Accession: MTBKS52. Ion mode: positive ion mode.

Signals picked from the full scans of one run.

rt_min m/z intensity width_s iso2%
6.39 117.962 6.1e0 4 -
6.39 100.011 4.9e0 7 -
6.39 131.958 3.0e0 5 -
6.40 145.934 1.0e1 4 -
6.40 110.522 6.1e0 4 -
6.41 165.983 6.7e0 8 -
6.41 127.972 3.0e0 4 -
6.41 114.019 2.0e0 4 -
6.42 102.021 1.1e1 3 -
6.42 184.988 1.1e1 4 -
6.42 112.956 9.1e0 3 -
6.42 142.962 9.1e0 3 -
6.42 131.981 5.1e0 3 -
6.43 117.937 8.1e0 6 -
6.44 114.972 1.0e1 4 -
6.44 140.956 6.1e0 5 -
6.44 113.052 3.0e0 3 -
6.44 199.992 6.1e0 5 -
6.46 154.997 1.3e1 8 -
6.46 303.894 8.1e0 4 -
6.46 101.072 3.0e0 5 -
6.48 112.519 8.1e0 3 -
6.48 129.952 5.1e0 3 -
6.50 145.929 1.1e1 6 -
6.51 143.963 1.2e1 6 -
6.51 102.031 5.1e0 4 -
6.52 158.007 1.6e1 4 -
6.52 102.506 3.0e0 4 -
6.53 171.994 1.8e1 8 -
6.53 111.520 9.8e0 4 -
6.53 113.014 7.3e0 8 -
6.53 102.096 6.2e0 5 -
6.55 152.999 7.1e0 3 -
6.56 112.519 6.1e0 4 -
6.56 509.130 3.0e0 4 -
6.57 100.012 6.1e0 3 -
6.59 115.968 1.7e1 10 -
6.59 810.977 2.0e0 5 -
6.60 102.512 4.1e0 5 -
6.63 782.261 3.0e0 4 -
6.64 100.509 1.4e1 11 -
6.65 101.509 3.0e0 9 -
6.65 1042.696 2.0e0 5 -
6.65 117.937 8.1e0 3 -
6.66 171.998 1.2e1 6 -
6.66 129.958 5.1e0 5 -
6.67 549.305 7.1e0 4 -
6.67 102.090 7.1e0 3 -
6.67 102.128 4.1e0 6 -
6.67 128.030 3.0e0 2 -
6.68 115.964 2.1e1 7 -
6.68 130.007 8.1e0 8 -
6.68 112.954 6.1e0 4 -
6.68 113.016 4.1e0 6 -
6.69 143.967 1.1e1 2 -
6.70 156.963 9.1e0 4 -
6.70 176.971 3.0e0 4 -
6.71 145.932 1.1e1 5 -
6.71 124.962 4.1e0 4 -
6.71 137.998 3.0e0 4 -
6.71 139.991 1.4e1 5 -
6.71 100.508 1.3e1 4 -
6.72 114.971 1.1e1 5 -
6.72 143.039 7.1e0 3 -
6.72 112.522 6.7e0 8 -
6.73 171.995 1.7e1 9 -
6.74 145.927 1.3e1 12 -
6.74 182.199 2.0e0 4 -
6.75 182.959 6.1e0 5 -
6.76 112.965 1.2e1 3 -
6.76 171.151 7.1e0 4 -
6.77 116.973 4.1e0 3 -
6.78 111.519 8.1e0 9 -
6.82 111.984 2.5e1 9 -
6.82 113.015 6.2e0 4 -
6.82 129.953 3.0e0 4 -
6.82 102.509 2.0e0 3 -
6.83 102.033 6.2e0 3 -
6.83 844.372 2.0e0 3 -
6.86 111.517 8.4e0 9 -
6.87 146.978 3.0e0 3 -
6.87 143.964 1.1e1 11 -
6.89 111.981 2.4e1 6 -
6.89 138.978 3.0e0 4 -
6.90 102.009 9.7e0 6 -
6.90 110.517 3.0e0 3 -
6.92 113.018 9.1e0 3 -
6.93 156.967 1.1e1 8 -
6.93 110.020 2.5e1 67 -
6.93 137.989 5.1e0 4 -
6.94 130.008 9.1e0 5 -
6.94 142.962 8.1e0 4 -
6.94 137.965 3.0e0 5 -
6.95 154.991 1.7e1 4 -
6.95 182.989 1.0e1 8 -
6.96 599.318 1.6e1 4 -
6.96 126.964 1.2e1 3 -
6.96 102.015 1.0e1 4 -
6.97 169.981 1.9e1 7 -
6.97 158.005 1.6e1 8 -
6.98 115.967 1.6e1 10 -
6.98 557.178 1.1e1 5 -
6.98 809.235 4.1e0 4 -
6.99 129.957 9.0e0 5 -
6.99 111.523 8.3e0 9 -
7.00 171.997 1.1e1 4 -
7.00 127.965 6.1e0 3 -
7.01 100.511 1.4e1 3 -
7.02 143.034 3.0e0 5 -
7.03 182.980 1.5e1 6 -
7.03 117.933 1.1e1 3 -
7.04 140.996 9.6e0 5 -
7.05 149.956 7.3e0 5 -
7.05 102.090 7.1e0 5 -
7.05 185.983 5.1e0 3 -
7.06 111.987 2.3e1 4 -
7.06 291.204 3.0e0 5 -
7.07 143.964 1.3e1 3 -
7.07 184.984 1.3e1 4 -
7.08 115.970 1.4e1 4 -
7.08 1498.965 2.0e0 3 -
7.09 154.994 2.2e1 4 -
7.10 332.089 3.0e1 4 -
7.10 171.999 1.5e1 4 -
7.10 529.179 9.1e0 4 -
7.11 102.094 7.1e0 4 -
7.12 126.956 7.1e0 4 -
7.13 385.158 3.5e1 5 -
7.13 374.295 1.4e1 5 -
7.13 213.159 1.4e1 3 -
7.13 133.102 1.2e1 7 -
7.13 111.517 9.4e0 3 -
7.14 713.392 2.5e1 4 -
7.14 692.371 6.1e0 3 -
7.15 100.512 1.3e1 5 -
7.15 112.960 1.1e1 8 -
7.15 100.012 6.1e0 5 -
7.15 125.100 4.4e0 5 -
7.15 102.126 4.1e0 4 -
7.16 171.997 1.7e1 8 -
7.16 145.933 6.3e0 3 -
7.16 187.963 6.1e0 4 -
7.16 117.938 5.1e0 5 -
7.17 154.987 2.2e1 4 -
7.17 196.145 1.2e1 4 -
7.18 387.144 1.2e1 4 -
7.19 158.002 1.8e1 3 -
7.19 267.066 1.6e1 3 -
7.19 111.523 1.3e1 9 -
7.19 352.233 1.2e1 4 -
7.24 130.019 5.1e0 7 -
7.26 241.886 1.2e1 4 -
7.26 139.022 4.1e0 7 -
7.27 102.092 8.1e0 5 -
7.27 142.962 7.1e0 6 -
7.27 113.017 7.1e0 6 -
7.27 100.016 6.1e0 7 -
7.28 156.969 1.2e1 4 -
7.29 114.971 1.2e1 7 -
7.29 143.967 1.1e1 4 -
7.30 139.991 1.9e1 6 -
7.30 127.965 3.0e0 8 -
7.31 101.011 3.0e0 6 -
7.32 112.017 3.8e1 44 -
7.32 185.990 7.0e0 4 -
7.33 241.885 1.6e1 4 -
7.33 100.012 7.8e0 5 -
7.33 102.013 5.1e0 5 -
7.35 154.994 2.3e1 5 -
7.37 126.962 1.0e1 6 -
7.37 331.076 6.1e0 4 -
7.37 110.518 4.1e0 4 -
7.37 115.963 1.6e1 4 -
7.37 204.978 3.0e0 4 -
7.38 112.960 1.7e1 3 -
7.38 102.131 3.0e0 5 -
7.39 432.107 6.1e0 5 -
7.39 137.987 4.9e0 4 -
7.39 139.025 3.0e0 5 -
7.39 433.138 3.0e0 5 -
7.40 111.985 2.7e1 26 -
7.40 169.983 2.1e1 4 -
7.41 110.019 2.4e1 20 -
7.41 143.959 9.1e0 4 -
7.42 154.990 2.1e1 4 -
7.44 236.942 1.0e1 5 -
7.45 100.510 1.9e1 17 -
7.46 117.951 1.0e1 4 -
7.47 201.007 7.1e0 6 -
7.47 100.017 5.1e0 3 -
7.47 396.226 4.1e0 2 -
7.47 109.022 3.0e0 8 -
7.48 149.960 7.3e0 7 -
7.48 126.954 5.1e0 5 -
7.48 165.131 3.1e1 4 -
7.48 213.885 4.1e0 7 -
7.49 158.010 1.2e1 5 -
7.51 114.977 1.2e1 6 -
7.51 303.906 6.1e0 4 -
7.53 139.987 1.5e1 5 -
7.53 115.963 9.6e0 5 -
7.53 112.015 3.8e1 5 -
7.53 367.164 1.7e1 5 -
7.53 241.882 1.3e1 4 -
7.53 719.394 1.2e1 5 -
7.54 612.293 1.6e1 4 -
7.55 387.173 3.8e1 8 -
7.55 278.230 2.4e1 5 -
7.55 354.246 2.4e1 4 -
7.55 213.149 2.0e1 4 -
7.55 158.001 1.3e1 6 -
7.55 355.229 9.0e0 5 -
7.56 717.412 2.5e1 4 -
7.56 147.117 2.5e1 8 -
7.56 308.093 1.7e1 8 -
7.56 101.505 4.1e0 4 -
7.57 159.124 2.5e1 4 -
7.58 507.367 1.4e1 6 -
7.58 362.293 1.3e1 4 -
7.58 348.277 1.0e1 7 -
7.59 165.131 2.0e1 5 -
7.59 117.926 5.1e0 5 -
7.59 296.234 3.1e1 10 -
7.59 177.125 2.0e1 10 -
7.59 196.149 1.6e1 7 -
7.59 111.524 1.2e1 4 -
7.59 112.521 7.1e0 7 -
7.59 142.958 6.1e0 4 -
7.60 117.964 9.1e0 2 -
7.61 171.998 1.5e1 7 -
7.61 156.970 1.1e1 7 -
7.61 102.034 7.1e0 3 -
7.62 426.170 1.1e1 6 -
7.62 253.072 9.1e0 5 -
7.62 171.101 5.1e0 5 -
7.62 100.008 4.1e0 8 -
7.62 102.129 4.1e0 6 -
7.63 389.165 1.1e1 4 -
7.64 271.088 3.4e1 9 -
7.64 111.982 1.3e1 3 -
7.64 237.153 9.1e0 3 -
7.65 268.085 2.1e1 4 -
7.65 137.134 1.6e1 4 -
7.65 270.078 1.3e1 4 -
7.66 483.240 3.3e1 5 -
7.66 600.339 1.5e1 5 -
7.67 159.118 1.3e1 4 -
7.67 274.083 4.1e0 5 -
7.67 113.102 4.1e0 7 -
7.68 483.253 3.8e1 5 -
7.68 121.099 1.3e1 7 -
7.68 310.104 1.2e1 4 -
7.68 177.134 9.1e0 3 -
7.69 111.986 1.8e1 2 -
7.70 135.118 8.4e0 5 -
7.70 102.098 7.1e0 4 -
7.70 112.524 7.1e0 4 -
7.70 383.192 3.0e0 6 -
7.72 185.989 4.1e0 6 -
7.73 115.969 2.1e1 7 -
7.73 145.934 1.6e1 5 -
7.73 272.100 7.1e0 4 -
7.73 129.957 5.1e0 4 -
7.74 112.963 1.4e1 6 -
7.75 111.520 1.2e1 12 -
7.75 208.947 4.1e0 7 -
7.75 159.965 1.2e1 8 -
7.76 139.989 1.8e1 6 -
7.77 111.986 2.4e1 5 -
7.77 102.512 3.0e0 7 -
7.78 158.012 1.1e1 4 -
7.78 650.243 3.0e0 6 -
7.79 143.967 9.1e0 4 -
7.79 112.518 7.1e0 9 -
7.79 139.004 5.1e0 5 -
7.80 241.885 1.4e1 7 -
7.80 165.990 6.1e0 7 -
7.81 130.003 1.1e1 4 -
7.82 153.980 8.5e0 3 -
7.84 169.984 2.3e1 2 -
7.86 140.998 9.8e0 3 -
7.86 101.013 4.1e0 3 -
7.87 111.985 3.0e1 10 -
7.87 110.019 2.8e1 17 -
7.88 236.935 7.1e0 3 -
7.90 607.324 9.1e0 5 -
7.91 567.318 3.5e1 5 -
7.91 158.006 2.0e1 5 -
7.91 117.959 1.1e1 2 -
7.91 147.972 7.1e0 6 -
7.91 639.247 1.6e1 6 -
7.91 303.890 1.3e1 5 -
7.91 165.994 1.0e1 4 -
7.92 182.987 1.9e1 3 -
7.92 129.953 7.5e0 3 -
7.94 119.963 4.1e0 5 -
7.94 641.238 4.1e0 4 -
7.95 115.969 2.2e1 5 -
7.95 113.013 8.1e0 2 -
7.95 153.987 6.5e0 4 -
7.96 165.984 8.1e0 3 -
7.96 153.019 4.1e0 5 -
7.97 241.890 1.3e1 4 -
7.97 112.520 8.1e0 7 -
7.97 171.993 1.8e1 14 -
7.98 143.958 1.3e1 8 -
7.98 113.019 8.1e0 5 -
7.98 274.863 4.1e0 3 -
7.99 140.994 8.1e0 5 -
8.00 223.986 5.1e0 6 -
8.01 154.993 1.9e1 12 -
8.01 138.990 4.1e0 2 -
8.01 679.266 4.1e0 4 -
8.02 159.974 1.1e1 10 -
8.02 100.508 1.6e1 4 -
8.02 265.876 3.0e0 3 -
8.03 100.510 2.2e1 31 -
8.03 112.517 1.3e1 4 -
8.04 184.985 1.6e1 6 -
8.04 117.964 1.4e1 4 -
8.04 185.988 6.1e0 4 -
8.06 102.092 7.1e0 7 -
8.06 110.521 5.1e0 5 -
8.07 171.991 1.3e1 3 -
8.07 111.523 1.1e1 8 -
8.08 149.025 9.1e0 4 -
8.08 110.020 2.6e1 10 -
8.08 143.960 1.3e1 7 -
8.08 113.014 8.2e0 8 -
8.09 158.005 1.9e1 18 -
8.09 256.896 3.0e0 4 -
8.10 142.996 4.1e0 4 -
8.11 117.941 1.5e1 5 -
8.11 140.964 6.2e0 5 -
8.11 101.949 3.0e0 4 -
8.12 115.965 2.1e1 11 -
8.12 241.891 1.6e1 3 -
8.12 101.507 3.0e0 5 -
8.12 100.087 2.0e0 3 -
8.13 145.935 1.9e1 6 -
8.13 303.889 1.0e1 5 -
8.13 102.091 6.1e0 3 -
8.13 111.521 1.9e1 11 -
8.13 262.858 5.1e0 4 -
8.14 113.022 9.1e0 5 -
8.15 154.993 2.7e1 5 -
8.15 159.964 1.7e1 3 -
8.15 117.965 1.4e1 4 -
8.15 114.971 1.1e1 4 -
8.16 110.517 3.0e0 4 -
8.16 602.308 2.0e0 4 -
8.19 126.957 7.1e0 10 -
8.20 171.998 1.6e1 3 -
8.20 201.019 4.9e0 5 -
8.21 112.962 1.5e1 7 -
8.21 102.035 5.1e0 5 -
8.21 131.971 4.1e0 5 -
8.23 112.517 1.2e1 6 -
8.23 130.008 1.0e1 6 -
8.23 193.169 4.1e0 4 -
8.24 111.983 2.0e1 3 -
8.24 110.017 2.4e1 5 -
8.24 156.971 1.2e1 6 -
8.24 138.989 8.1e0 3 -
8.25 169.980 2.0e1 10 -
8.25 159.974 1.6e1 4 -
8.25 129.952 4.1e0 5 -
8.25 102.128 4.1e0 4 -
8.26 101.071 3.0e0 4 -
8.27 115.965 2.0e1 4 -
8.27 108.027 3.0e0 4 -
8.30 241.883 1.6e1 4 -
8.30 242.892 6.1e0 7 -
8.30 101.966 5.1e0 3 -
8.30 187.955 4.1e0 4 -
8.31 102.017 1.1e1 4 -
8.32 125.964 4.1e0 5 -
8.33 110.021 3.1e1 9 -
8.33 111.986 2.5e1 7 -
8.33 449.759 3.0e0 4 -
8.33 124.960 3.0e0 4 -
8.34 117.937 1.2e1 5 -
8.34 262.897 3.1e0 4 -
8.34 102.134 2.0e0 4 -
8.35 100.506 1.5e1 5 -
8.35 204.967 4.1e0 10 -
8.35 111.521 1.3e1 5 -
8.35 112.515 7.1e0 9 -
8.35 147.933 3.0e0 3 -
8.36 154.985 2.0e1 4 -
8.36 140.987 1.1e1 4 -
8.37 149.025 5.1e0 3 -
8.37 208.960 4.1e0 5 -
8.38 100.010 5.9e0 4 -
8.39 117.961 7.1e0 5 -
8.40 111.525 2.0e1 5 -
8.41 110.016 2.6e1 3 -
8.41 159.969 1.7e1 4 -
8.42 154.994 2.2e1 7 -
8.42 102.033 8.1e0 4 -
